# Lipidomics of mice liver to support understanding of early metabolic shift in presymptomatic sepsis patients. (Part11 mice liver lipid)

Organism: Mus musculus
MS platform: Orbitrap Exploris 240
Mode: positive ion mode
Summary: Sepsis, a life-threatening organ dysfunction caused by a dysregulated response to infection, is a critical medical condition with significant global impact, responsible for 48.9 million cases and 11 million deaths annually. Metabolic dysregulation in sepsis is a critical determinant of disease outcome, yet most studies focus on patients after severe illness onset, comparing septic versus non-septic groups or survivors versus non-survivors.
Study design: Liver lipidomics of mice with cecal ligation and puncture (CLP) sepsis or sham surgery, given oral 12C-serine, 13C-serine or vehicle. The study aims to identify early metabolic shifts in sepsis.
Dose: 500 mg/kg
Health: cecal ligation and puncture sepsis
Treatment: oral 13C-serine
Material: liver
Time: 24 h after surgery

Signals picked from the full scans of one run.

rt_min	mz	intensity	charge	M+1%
0.74	453.168	2.2e7	1	25
0.74	846.442	1.9e7	1	52
0.74	281.138	1.6e7	1	12
0.74	437.193	1.0e7	1	25
0.74	397.201	6.8e6	1	23
0.74	867.371	3.4e6	-	-
0.74	446.254	3.3e6	1	22
0.74	516.332	3.3e6	1	40
0.74	652.304	2.4e6	-	-
0.74	299.121	2.2e6	-	-
0.74	483.249	1.6e6	-	-
0.74	486.266	1.5e6	-	-
0.75	202.078	2.1e7	1	10
0.75	458.254	1.8e7	1	25
0.75	295.118	7.7e6	1	14
0.75	203.086	5.5e6	-	-
0.75	502.316	4.8e6	1	22
0.75	736.354	2.5e6	1	69
0.75	473.265	1.7e6	-	-
0.75	441.209	1.7e6	-	-
0.75	514.297	1.4e6	-	-
0.77	250.119	3.8e6	-	-
0.86	245.111	1.8e6	1	16
0.88	223.064	1.6e6	-	-
0.99	568.340	3.9e7	1	38
1.04	544.340	1.7e7	1	33
1.04	526.293	7.9e6	1	34
1.07	520.340	4.2e7	1	31
1.07	297.082	7.1e6	-	-
1.07	223.064	5.0e6	-	-
1.07	389.112	4.4e6	1	32
1.07	434.170	3.8e6	1	33
1.07	299.062	2.9e6	-	-
1.07	371.101	2.4e6	1	29
1.07	411.094	2.2e6	1	26
1.07	427.068	1.7e6	1	30
1.07	298.082	1.6e6	-	-
1.08	502.293	3.2e6	1	33
1.11	424.342	2.4e6	1	28
1.17	406.120	1.0e7	1	26
1.17	546.356	1.7e6	1	33
1.33	496.340	1.4e8	1	30
1.33	634.291	2.9e6	1	25
1.35	518.322	3.8e6	1	29
1.39	426.358	1.7e6	1	28
1.40	529.399	8.8e6	1	27
1.40	454.293	7.3e6	1	31
1.41	463.131	3.1e7	1	40
1.41	508.188	1.5e7	1	43
1.41	371.101	1.5e7	1	29
1.41	297.082	1.3e7	-	-
1.41	445.120	1.1e7	1	37
1.41	223.064	1.1e7	-	-
1.41	522.355	1.0e7	1	31
1.41	480.157	6.0e6	1	42
1.41	299.062	4.9e6	-	-
1.41	485.113	4.1e6	1	38
1.41	501.087	3.7e6	1	45
1.41	298.082	2.7e6	-	-
1.41	202.078	2.2e6	1	13
1.41	522.204	1.9e6	1	42
1.41	355.070	1.7e6	1	33
1.41	299.078	1.5e6	1	19
1.41	281.051	1.4e6	1	21
1.42	604.363	3.1e6	1	39
1.42	531.274	2.0e6	1	39
1.48	480.309	2.4e6	1	27
1.91	524.371	7.6e7	1	31
1.91	546.353	2.0e6	1	36
1.91	662.322	1.4e6	1	31
2.00	554.176	9.0e7	1	48
2.00	371.101	6.9e7	1	31
2.00	537.149	2.1e7	1	49
2.00	519.139	6.7e6	-	-
2.00	355.070	4.8e6	1	30
2.00	520.139	3.8e6	-	-
2.00	575.105	3.3e6	1	40
2.00	596.223	3.3e6	1	49
2.00	559.131	1.9e6	1	56
2.01	582.207	2.1e7	1	49
2.01	482.324	1.1e7	1	30
2.01	202.078	4.8e6	1	11
2.01	223.064	2.8e6	-	-
2.01	521.137	2.6e6	1	31
2.04	284.331	2.9e6	1	21
2.14	714.606	2.6e6	1	45
2.16	686.574	1.0e7	1	43
2.16	691.529	8.6e6	1	41
2.16	353.266	4.3e6	1	19
2.16	745.514	4.2e6	1	43
2.16	415.237	3.6e6	1	20
2.16	685.577	2.5e6	-	-
2.16	707.503	2.4e6	1	41
2.16	690.533	2.0e6	-	-
2.18	533.280	1.2e7	1	38
2.19	742.637	1.8e6	1	41
2.23	371.101	3.0e6	1	31
2.24	440.410	3.7e7	1	30
2.91	445.120	5.3e6	1	34
2.92	628.195	1.9e8	1	59
